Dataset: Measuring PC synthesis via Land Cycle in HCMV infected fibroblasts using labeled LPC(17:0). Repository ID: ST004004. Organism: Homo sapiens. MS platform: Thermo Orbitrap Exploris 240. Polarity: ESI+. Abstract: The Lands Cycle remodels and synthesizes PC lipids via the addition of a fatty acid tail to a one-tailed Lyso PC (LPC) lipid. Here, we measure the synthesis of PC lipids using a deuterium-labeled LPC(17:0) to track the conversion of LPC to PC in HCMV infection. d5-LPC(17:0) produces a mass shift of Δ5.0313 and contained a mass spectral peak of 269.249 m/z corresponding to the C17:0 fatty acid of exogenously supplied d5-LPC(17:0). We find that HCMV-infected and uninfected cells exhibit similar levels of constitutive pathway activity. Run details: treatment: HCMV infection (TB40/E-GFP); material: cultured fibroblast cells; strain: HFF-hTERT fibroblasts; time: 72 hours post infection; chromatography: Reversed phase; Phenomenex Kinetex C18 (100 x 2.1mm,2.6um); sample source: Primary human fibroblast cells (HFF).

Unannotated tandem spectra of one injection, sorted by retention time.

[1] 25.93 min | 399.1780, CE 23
> 30 %: 399.1779
≤ 5 %: 72.0128,156.9061,289.8027,319.6680,388.6662

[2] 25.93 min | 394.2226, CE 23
> 30 %: 80.9675,103.0859,106.0949,123.0982,248.7376,316.7174

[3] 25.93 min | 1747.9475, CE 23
> 30 %: 165.7811,184.9628,197.1726,198.7877,202.0888,411.5242,745.8101,752.6573,1078.2377

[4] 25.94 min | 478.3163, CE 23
> 30 %: 195.7700,202.0890,267.7132,308.1270,372.3753,389.4040

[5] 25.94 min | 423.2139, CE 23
> 30 %: 423.2145
5–30 %: 116.0596,148.0147,217.9669

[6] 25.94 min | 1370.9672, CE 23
> 30 %: 153.8018,202.0890,705.4996

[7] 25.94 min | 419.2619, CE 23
> 30 %: 64.1867,64.7896,66.6361,182.3953,187.3592

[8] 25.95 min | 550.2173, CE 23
> 30 %: 61.9673,83.8713,175.8987,190.1911,318.0519,410.2704

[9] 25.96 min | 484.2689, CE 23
> 30 %: 57.0813,123.1372,204.0277,327.2050,413.7752,419.6723,484.2753

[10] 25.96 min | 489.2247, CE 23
> 30 %: 489.2256
5–30 %: 86.9978,101.0359,170.9875,226.8139,275.2738,400.0002,436.4760,459.1504

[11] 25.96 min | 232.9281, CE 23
> 30 %: 86.8983,88.9781,156.0113

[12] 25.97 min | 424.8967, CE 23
> 30 %: 52.0292,93.9546,124.1053,230.0276,294.3265,378.2987,385.3024

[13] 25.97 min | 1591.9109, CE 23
> 30 %: 173.5585,240.2872,316.6190,363.6776,618.5336,851.6058,1058.8384,1191.9049,1207.4220

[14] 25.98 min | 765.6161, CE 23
> 30 %: 184.0732
5–30 %: 765.6153

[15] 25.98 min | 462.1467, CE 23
> 30 %: 74.5650,89.4075,98.0505,102.4269,154.9912,263.6187,394.8796

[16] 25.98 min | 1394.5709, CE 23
> 30 %: 488.8842,578.6950,581.0077,1355.6711

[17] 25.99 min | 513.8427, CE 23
> 30 %: 89.0810,117.1245,177.0797,376.7784,408.3255,501.7568

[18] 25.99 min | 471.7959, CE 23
> 30 %: 62.0260,330.3941,363.7896,380.0978,393.4714,430.3489,471.8002

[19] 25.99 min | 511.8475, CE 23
> 30 %: 55.1965,70.2814,73.3229,124.2018,134.7620,191.4790,202.0655,461.4382

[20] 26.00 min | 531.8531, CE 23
> 30 %: 57.9525,239.8044,353.7981

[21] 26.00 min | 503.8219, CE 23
> 30 %: 65.0268,69.9859,122.1014,149.0447,167.0548,202.0890,257.9289,299.0618,471.9776

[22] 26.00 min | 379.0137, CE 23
> 30 %: 59.8909,74.0835,75.9668,105.0218,151.0215,160.8822,201.0219

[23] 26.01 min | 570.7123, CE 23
> 30 %: 96.0965,98.0544,127.0437,263.3091,480.7148,496.7099,519.8676

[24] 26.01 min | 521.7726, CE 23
> 30 %: 93.8933,124.8426,157.0727,175.9534,239.7906,253.1235,274.9443,398.3432,417.4276

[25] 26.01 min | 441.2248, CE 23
> 30 %: 441.2245
≤ 5 %: 114.0647,161.8014,215.7491,223.8770,364.7917,372.1381,395.1645,402.2946

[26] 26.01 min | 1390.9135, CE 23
> 30 %: 183.0700,263.8326,642.0392,887.6490,1116.5901

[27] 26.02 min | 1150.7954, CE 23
> 30 %: 165.9884,183.9838,202.0891,302.1312,441.6558,1016.8194

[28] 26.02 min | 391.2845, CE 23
> 30 %: 51.0028,59.9007,202.0658,214.2323

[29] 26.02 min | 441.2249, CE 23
> 30 %: 61.0090,65.9761,69.0593,120.9482,137.9722,280.1741,327.1506

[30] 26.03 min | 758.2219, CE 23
> 30 %: 299.0619,355.0697,359.0287,415.0373,429.0888,503.1066
5–30 %: 80.9483,149.0450,167.0556,184.0744,202.0889,221.0844,225.0431,239.0951,281.0505,295.1028,341.0180,359.0041,504.1052
≤ 5 %: 80.9028,95.0460,125.9111,475.3185,492.9735

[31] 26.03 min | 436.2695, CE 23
> 30 %: 72.9951,88.9782,93.8754,97.9308,201.8033,312.8492,372.8676,423.3879

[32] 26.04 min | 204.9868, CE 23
> 30 %: 204.9870
5–30 %: 88.9782,178.2060

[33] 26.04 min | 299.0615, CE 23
> 30 %: 71.9091,90.0767,148.8806,246.9985

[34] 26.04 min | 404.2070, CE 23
> 30 %: 73.9290,80.9688,109.9832,141.8648,143.9448,260.1409,391.2214

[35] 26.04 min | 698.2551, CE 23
> 30 %: 216.7555,319.2308,321.3404,346.1143,410.3659,594.9597,623.0294,673.0742

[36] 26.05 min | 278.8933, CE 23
> 30 %: 83.9503,149.1155,218.8438

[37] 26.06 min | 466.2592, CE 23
> 30 %: 57.0470,124.0862,194.7751,209.0794,317.6541,363.2396

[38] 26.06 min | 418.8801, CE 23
> 30 %: 106.9807,173.1629,314.7892,349.2493

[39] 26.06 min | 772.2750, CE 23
> 30 %: 80.9479,121.9243,130.8250,144.8224,153.8546,164.8690,184.0742,331.3805,384.1819,463.0450

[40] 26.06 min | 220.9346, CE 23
> 30 %: 90.9766
5–30 %: 57.0132,74.0688

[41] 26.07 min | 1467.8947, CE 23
> 30 %: 160.8360,260.9649,326.3353,359.0094,462.8417,622.7571,1181.5349,1362.5575

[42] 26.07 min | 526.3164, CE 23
> 30 %: 145.9478,155.1811,164.1455,177.1575

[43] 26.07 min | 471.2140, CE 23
> 30 %: 471.2128
5–30 %: 57.5742,59.1363,88.5309,147.2787,240.6581

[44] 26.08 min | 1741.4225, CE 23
> 30 %: 153.4108,180.8723,202.0657,306.8377,873.0118,879.9778,938.4933,1660.6796

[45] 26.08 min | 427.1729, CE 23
> 30 %: 203.0852,427.1729
5–30 %: 88.9782,231.0725,314.6873

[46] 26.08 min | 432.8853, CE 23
> 30 %: 97.0973,113.1316,225.8116,287.2366,291.3419

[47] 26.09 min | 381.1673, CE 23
> 30 %: 381.1671
5–30 %: 76.9665,85.0165,106.0102,174.9261,180.1028

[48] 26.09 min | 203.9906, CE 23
> 30 %: 203.9907
5–30 %: 135.1708,165.8705

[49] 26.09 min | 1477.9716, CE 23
> 30 %: 233.2314,244.4754,477.1478,844.4686

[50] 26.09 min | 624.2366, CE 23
> 30 %: 76.4285,79.2357,79.4819,136.7169,141.8463,295.1031,414.5214,609.2304

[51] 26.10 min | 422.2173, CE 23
> 30 %: 61.9141,98.1297,116.9759,283.9459,313.2244,337.9551,373.1815,409.0765
